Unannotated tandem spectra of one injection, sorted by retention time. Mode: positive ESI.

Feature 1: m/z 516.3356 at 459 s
ms2 = [(205.079,80),(209.107,53),(235.162,57),(248.122,86),(251.086,100),(266.136,92),(344.185,72),(404.070,79),(404.201,67),(456.303,88)]

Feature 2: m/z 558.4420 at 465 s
ms2 = [(163.143,10),(189.790,7),(256.258,100),(257.259,23),(286.101,7),(427.321,7),(446.247,7),(448.259,7),(555.276,7),(558.436,73)]

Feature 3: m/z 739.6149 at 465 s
ms2 = [(146.104,8),(242.114,9),(283.275,8),(311.094,8),(381.295,100),(382.297,28),(383.313,13),(459.295,9),(460.254,16),(478.255,9)]

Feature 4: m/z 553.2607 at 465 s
ms2 = [(167.065,35),(185.075,35),(227.082,29),(236.117,24),(294.126,25),(313.194,28),(331.216,46),(550.345,31),(551.352,37),(553.255,100)]

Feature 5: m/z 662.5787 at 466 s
ms2 = [(301.211,14),(304.258,43),(380.280,9),(381.294,100),(382.294,19),(383.300,12),(406.800,7),(603.347,10),(659.287,19),(660.288,17)]

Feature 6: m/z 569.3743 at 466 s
ms2 = [(277.172,82),(279.190,80),(286.172,92),(287.181,45),(288.192,97),(289.193,40),(313.194,44),(330.170,43),(423.302,73),(569.367,100)]

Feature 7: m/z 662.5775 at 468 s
ms2 = [(175.128,28),(336.219,34),(351.254,28),(380.281,23),(381.294,100),(382.299,35),(450.094,25),(603.446,23),(659.286,66),(660.293,47)]

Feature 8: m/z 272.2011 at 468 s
ms2 = [(159.062,47),(172.070,24),(175.057,39),(184.072,40),(185.077,38),(186.048,18),(186.088,17),(188.066,20),(270.182,29),(272.197,100)]

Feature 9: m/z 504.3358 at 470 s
ms2 = [(136.110,34),(197.076,38),(230.115,56),(236.133,50),(345.997,32),(392.205,39),(444.316,37),(447.271,37),(502.338,46),(504.332,100)]

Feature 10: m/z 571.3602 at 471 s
ms2 = [(260.165,41),(279.189,57),(284.159,65),(313.203,57),(329.171,52),(331.210,66),(411.208,100),(428.321,53),(437.213,54),(553.338,83)]

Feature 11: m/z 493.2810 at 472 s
ms2 = [(165.047,85),(183.060,100),(218.093,56),(245.155,66),(248.122,80),(263.184,57),(275.094,68),(327.157,56),(433.255,69),(472.301,59)]

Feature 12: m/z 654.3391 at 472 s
ms2 = [(122.088,35),(260.160,33),(267.118,67),(292.148,35),(323.178,51),(525.190,32),(581.235,100),(583.252,30),(637.302,81),(638.310,35)]

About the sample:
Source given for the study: Bacteria
Instrument: maXis
Sample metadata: method: maXis LC-MS/MS; medium: ISP2; health: cystic fibrosis; material: bacterial culture
Study: CF sputum bacterial isolates
Keywords: Cystic Fibrosis isolates
